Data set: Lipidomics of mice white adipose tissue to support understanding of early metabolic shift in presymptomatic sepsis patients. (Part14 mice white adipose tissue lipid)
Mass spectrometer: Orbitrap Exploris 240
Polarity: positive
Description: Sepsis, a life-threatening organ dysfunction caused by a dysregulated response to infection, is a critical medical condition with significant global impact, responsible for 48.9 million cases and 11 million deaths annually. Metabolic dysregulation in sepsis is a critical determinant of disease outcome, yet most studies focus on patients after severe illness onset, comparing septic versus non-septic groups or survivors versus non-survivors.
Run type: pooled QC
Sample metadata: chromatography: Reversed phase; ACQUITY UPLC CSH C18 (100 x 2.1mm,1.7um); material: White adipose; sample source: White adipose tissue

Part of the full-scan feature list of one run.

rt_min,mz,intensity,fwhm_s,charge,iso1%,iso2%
2.03,537.149,4.3e8,6,1,51,36
2.03,519.139,1.7e8,6,1,46,32
2.03,355.070,1.5e8,5,1,32,19
2.03,223.064,9.4e7,5,-,-,-
2.03,445.120,3.0e7,6,1,39,22
2.03,225.043,2.9e7,5,-,-,-
2.03,297.082,2.6e7,5,1,20,27
2.03,315.093,2.1e7,5,1,21,15
2.03,375.095,2.1e7,5,1,22,-
2.03,203.086,1.2e7,5,-,-,-
2.03,248.059,1.0e7,3,-,-,-
2.04,225.061,9.0e6,5,-,-,-
2.04,285.010,8.9e6,5,-,-,-
2.05,596.223,1.6e7,9,-,-,-
2.05,575.105,1.4e7,8,-,-,-
2.08,284.331,9.8e6,4,-,-,-
2.11,614.143,8.3e6,7,1,58,42
2.18,691.530,1.5e7,5,1,42,10
2.18,686.574,1.2e7,6,1,42,11
2.25,371.101,2.5e8,5,1,32,18
2.25,440.410,1.4e8,5,1,30,5
2.25,355.070,3.6e7,5,1,31,19
2.25,476.217,1.1e7,4,1,35,21
2.25,448.185,1.1e7,4,1,34,21
2.28,690.141,1.3e7,5,1,63,49
2.30,540.124,1.6e7,6,1,50,34
2.30,523.097,1.2e7,5,1,50,34
2.37,519.139,1.4e7,5,1,47,30
2.43,690.141,3.5e7,3,1,65,50
2.44,429.089,4.8e7,5,1,38,24
2.44,447.099,2.2e7,5,1,38,25
2.44,537.149,1.4e7,5,1,47,-
2.46,582.207,1.3e7,5,1,50,35
2.61,447.099,8.3e6,5,1,41,24
2.93,224.062,3.9e7,6,1,11,-
2.93,633.151,1.5e7,6,-,-,-
2.93,285.010,1.1e7,4,-,-,-
2.93,630.138,1.0e7,6,-,-,-
2.93,651.123,9.0e6,8,1,35,-
2.94,628.195,3.8e9,6,1,60,43
2.94,371.101,4.3e8,6,1,33,17
2.94,223.064,2.7e8,6,-,-,-
2.94,611.168,1.7e8,6,1,61,41
2.94,593.158,1.0e8,6,1,58,46
2.94,355.070,8.0e7,5,1,26,17
2.94,299.062,1.4e7,6,1,22,-
2.94,297.082,1.1e7,6,-,-,-
2.94,634.151,1.1e7,6,-,-,-
2.94,429.089,1.0e7,6,-,-,-
2.94,630.262,8.4e6,8,-,-,-
2.95,445.120,1.2e8,6,1,42,29
2.95,389.112,3.2e7,6,1,39,16
2.95,225.060,2.8e7,6,-,-,-
2.95,225.043,2.0e7,6,-,-,-
2.96,656.226,1.3e8,9,1,62,-
2.96,649.123,1.6e7,8,1,55,-
2.96,241.074,1.5e7,6,-,-,-
2.97,202.078,5.5e7,6,-,-,-
2.97,659.225,2.2e7,9,1,51,-
2.98,203.086,1.4e7,5,-,-,-
3.00,670.243,1.6e7,9,1,66,42
3.02,658.225,5.6e7,9,-,-,-
3.10,688.162,8.3e6,5,1,62,39
3.17,381.298,2.5e7,3,1,22,3
3.17,742.637,1.0e7,5,1,45,11
3.18,801.576,1.1e7,3,1,48,12
3.18,557.443,9.1e6,3,2,64,-
3.19,747.592,1.8e7,5,1,44,11
3.19,690.139,1.1e7,4,1,62,52
3.21,614.143,8.0e7,3,1,57,41
3.22,593.158,1.4e7,5,-,-,-
3.22,594.158,9.0e6,4,1,54,23
3.24,445.120,5.0e8,4,1,42,25
3.24,522.204,4.4e8,4,1,45,27
3.24,429.089,2.6e7,4,1,38,25
3.24,550.235,2.4e7,3,1,47,28
3.24,505.178,1.3e7,4,1,43,30
3.24,449.115,1.3e7,4,1,17,-
3.24,202.078,1.1e7,6,1,12,-
3.26,658.202,9.5e6,3,1,68,41
3.27,630.170,3.6e7,3,1,53,46
3.28,447.099,2.1e7,4,1,40,28
3.29,554.176,1.1e8,3,1,50,35
3.29,468.441,8.1e7,4,1,30,5
3.29,519.139,6.6e7,3,1,48,26
3.29,503.108,2.4e7,4,1,45,28
3.30,524.130,1.4e7,4,1,46,30
3.30,778.211,1.2e7,4,1,71,56
3.30,507.103,9.9e6,4,1,46,25
3.31,630.195,3.1e7,5,1,41,14
3.31,611.168,2.1e7,3,1,61,39
3.31,521.118,2.0e7,3,1,49,32
3.31,656.226,1.4e7,4,1,61,37
3.31,568.192,1.2e7,3,1,53,35
3.34,371.316,1.9e7,3,1,24,4
3.45,371.101,9.2e7,4,1,32,18
3.45,478.178,8.4e7,4,1,45,27
3.45,297.082,1.5e7,4,-,-,-
3.45,355.070,1.1e7,5,1,27,16
3.46,593.158,2.0e7,3,1,59,-
